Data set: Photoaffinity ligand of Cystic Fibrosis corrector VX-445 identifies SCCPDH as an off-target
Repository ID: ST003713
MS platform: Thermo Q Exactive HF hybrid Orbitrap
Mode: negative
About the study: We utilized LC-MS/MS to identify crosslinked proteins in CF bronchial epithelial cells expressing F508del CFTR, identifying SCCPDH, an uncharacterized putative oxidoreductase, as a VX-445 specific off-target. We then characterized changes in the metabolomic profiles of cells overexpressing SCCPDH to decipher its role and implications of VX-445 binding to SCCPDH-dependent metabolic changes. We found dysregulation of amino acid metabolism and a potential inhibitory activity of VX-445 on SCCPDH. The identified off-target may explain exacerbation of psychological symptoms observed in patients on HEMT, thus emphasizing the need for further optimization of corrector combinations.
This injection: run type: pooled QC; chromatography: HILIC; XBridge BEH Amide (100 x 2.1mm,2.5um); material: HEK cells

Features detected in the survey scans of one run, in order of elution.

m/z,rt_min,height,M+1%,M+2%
243.891,1.93,2.5e4,-,-
201.997,1.93,5.0e4,-,-
99.009,1.94,1.6e5,-,-
171.066,1.94,1.4e5,-,-
216.944,1.94,6.2e4,-,-
299.088,1.94,2.7e4,-,-
110.975,1.94,2.6e5,-,-
236.093,1.94,9.3e4,-,-
106.041,1.94,1.5e5,-,-
178.050,1.94,7.0e4,-,-
186.905,1.94,2.8e4,-,-
127.076,1.95,4.8e4,-,-
300.926,1.95,2.7e4,-,-
195.953,1.95,4.1e4,-,-
213.916,1.96,7.6e4,-,-
298.930,1.96,6.7e4,-,-
316.921,1.96,3.5e4,-,-
197.906,1.97,3.8e4,-,-
93.046,1.97,1.5e5,-,-
165.019,1.97,8.8e4,-,-
497.168,1.97,5.0e4,29,-
231.943,1.97,4.7e4,-,-
244.903,1.97,3.2e4,-,-
503.016,1.97,2.4e4,-,-
239.904,1.98,2.1e5,-,-
244.897,1.98,1.3e5,-,-
248.922,1.98,1.0e5,-,-
249.892,1.98,9.8e4,-,-
89.024,1.99,1.7e5,-,-
93.046,1.99,1.4e5,-,-
246.895,1.99,1.1e5,-,-
106.041,1.99,4.8e4,-,-
246.892,1.99,2.9e4,-,-
590.381,1.99,3.9e4,-,-
265.912,2.00,3.2e4,-,-
161.913,2.00,9.1e4,-,-
336.879,2.00,2.7e4,-,-
248.893,2.01,4.9e4,-,-
193.910,2.01,4.0e4,-,-
115.920,2.01,3.9e4,-,-
161.884,2.01,2.5e4,-,-
240.902,2.01,2.4e5,11,33
103.920,2.01,2.2e5,-,-
159.886,2.02,5.2e4,-,-
134.894,2.02,3.7e4,-,-
149.912,2.02,3.7e4,-,-
122.893,2.05,8.3e4,-,-
310.967,2.05,3.3e4,-,-
190.054,2.06,1.1e5,-,-
339.008,2.06,3.9e4,-,-
224.908,2.06,2.4e4,-,-
124.890,2.06,2.6e4,-,-
170.883,2.07,2.5e4,-,-
106.041,2.07,2.0e5,-,-
168.886,2.08,7.9e4,-,-
212.884,2.08,3.0e4,-,-
132.867,2.09,1.6e5,-,-
181.050,2.10,1.1e5,11,-
400.014,2.10,4.3e4,-,-
141.867,2.10,2.9e4,-,-
333.092,2.11,3.3e4,-,-
187.861,2.11,6.6e4,-,-
195.810,2.11,3.6e4,-,-
398.014,2.12,3.0e4,-,-
282.102,2.12,5.4e4,17,-
136.862,2.12,4.5e4,-,-
189.858,2.12,4.3e4,-,-
197.808,2.12,4.3e4,-,-
322.077,2.12,3.1e4,-,-
332.096,2.12,3.0e4,-,-
188.092,2.13,1.4e5,-,-
307.096,2.13,3.4e4,-,-
152.116,2.13,3.3e4,-,-
303.081,2.13,5.3e4,-,-
88.040,2.13,4.5e4,-,-
437.214,2.14,1.1e5,19,-
135.010,2.14,7.0e4,-,-
160.935,2.14,4.6e4,-,-
80.965,2.14,3.8e4,-,-
445.200,2.14,3.5e4,-,-
146.082,2.15,3.7e4,-,-
332.114,2.15,5.4e4,-,-
286.091,2.15,6.0e4,-,-
288.107,2.16,9.2e4,-,-
287.110,2.16,4.4e4,-,-
331.117,2.16,4.3e4,-,-
243.103,2.16,7.0e4,-,-
179.014,2.16,4.1e4,-,-
103.040,2.17,9.1e4,-,-
135.010,2.18,9.2e4,-,-
89.005,2.18,8.8e4,-,-
216.054,2.19,3.5e4,-,-
300.904,2.19,2.9e4,-,-
217.050,2.20,5.2e4,-,-
106.040,2.20,4.2e4,-,-
129.036,2.20,2.9e4,-,-
134.013,2.20,2.7e4,-,-
98.061,2.20,2.6e4,-,-
87.009,2.20,5.0e4,-,-
116.999,2.20,3.8e4,-,-
133.011,2.21,2.0e5,-,-
176.038,2.21,1.5e5,-,-
305.049,2.22,2.6e4,-,-
249.021,2.22,2.5e5,-,-
131.013,2.22,2.1e5,-,-
106.040,2.22,1.0e5,-,-
157.015,2.22,8.5e4,-,-
175.020,2.22,4.9e4,-,-
202.019,2.23,1.5e5,-,-
135.010,2.23,1.2e5,-,-
220.029,2.23,5.6e4,-,-
176.022,2.23,5.5e4,-,-
261.042,2.23,5.1e4,-,-
247.023,2.23,4.6e4,-,-
129.020,2.23,4.3e4,-,-
248.024,2.23,2.5e5,-,-
89.005,2.23,1.1e5,-,-
177.018,2.23,7.0e4,-,-
221.026,2.23,6.0e4,-,-
174.024,2.23,4.8e4,-,-
203.015,2.24,1.5e5,-,-
132.015,2.24,1.0e5,-,-
219.027,2.24,9.9e4,-,-
262.038,2.24,9.1e4,-,-
151.022,2.24,7.2e4,-,-
87.009,2.24,5.6e4,-,-
221.023,2.24,3.4e4,-,-
218.031,2.24,1.2e5,17,-
201.022,2.24,5.6e4,-,-
245.030,2.24,3.1e4,-,-
88.009,2.24,2.5e4,-,-
203.021,2.25,2.4e5,4,-
106.041,2.25,1.8e5,-,-
233.009,2.25,1.5e5,-,-
263.034,2.25,6.3e4,-,-
246.026,2.25,5.9e4,-,-
207.018,2.25,3.2e4,-,-
277.016,2.25,2.9e4,-,-
130.016,2.25,1.6e5,-,-
90.010,2.25,3.8e4,-,-
150.026,2.25,3.3e4,-,-
247.028,2.26,8.7e4,-,-
306.045,2.26,3.2e4,-,-
276.019,2.26,2.9e4,-,-
133.011,2.26,2.0e5,-,-
232.012,2.26,1.1e5,-,-
217.034,2.26,6.1e4,-,-
166.050,2.27,8.5e4,-,-
231.016,2.27,2.7e4,-,-
526.166,2.27,1.4e5,-,-
206.017,2.27,3.4e4,-,-
207.009,2.27,2.8e4,-,-
135.010,2.28,1.0e5,-,-
220.065,2.28,2.8e4,-,-
220.026,2.28,3.9e4,-,-
203.053,2.28,2.9e4,-,-
103.024,2.29,3.4e4,-,-
573.391,2.29,1.5e5,32,-
116.034,2.30,7.1e4,-,-
527.169,2.30,4.9e4,-,-
274.040,2.30,2.8e4,-,-
157.050,2.30,2.5e4,-,-
132.012,2.31,2.8e4,-,-
231.029,2.31,1.2e5,-,-
117.019,2.31,1.0e5,-,-
230.033,2.31,9.5e4,-,-
73.029,2.31,4.4e4,-,-
275.037,2.31,2.5e4,-,-
137.035,2.32,3.0e4,-,-
124.121,2.33,5.8e4,-,-
136.862,2.33,2.7e4,-,-
178.018,2.34,4.2e4,-,-
135.010,2.34,9.6e4,-,-
133.009,2.34,4.0e4,-,-
106.041,2.36,1.4e5,-,-
179.014,2.36,5.6e4,-,-
135.010,2.37,7.7e4,-,-
136.862,2.38,2.8e4,-,-
160.841,2.39,4.8e4,-,-
171.046,2.39,3.4e4,-,-
135.010,2.40,6.8e4,-,-
136.862,2.40,2.4e4,-,-
162.838,2.40,4.3e4,-,-
173.045,2.41,6.8e4,-,-
246.045,2.41,3.8e4,-,-
247.042,2.41,3.2e4,-,-
201.042,2.42,8.7e4,-,-
204.034,2.42,4.2e4,-,-
171.946,2.42,3.5e4,-,-
187.941,2.42,3.3e4,-,-
159.027,2.42,1.5e5,14,15
133.031,2.42,1.0e5,-,-
275.056,2.42,7.3e4,-,-
158.031,2.42,7.3e4,-,-
237.005,2.42,7.1e4,-,-
274.060,2.42,5.0e4,-,-
177.038,2.42,4.9e4,-,-
179.033,2.42,4.0e4,-,-
236.008,2.42,3.7e4,-,-
132.034,2.42,3.0e4,-,-
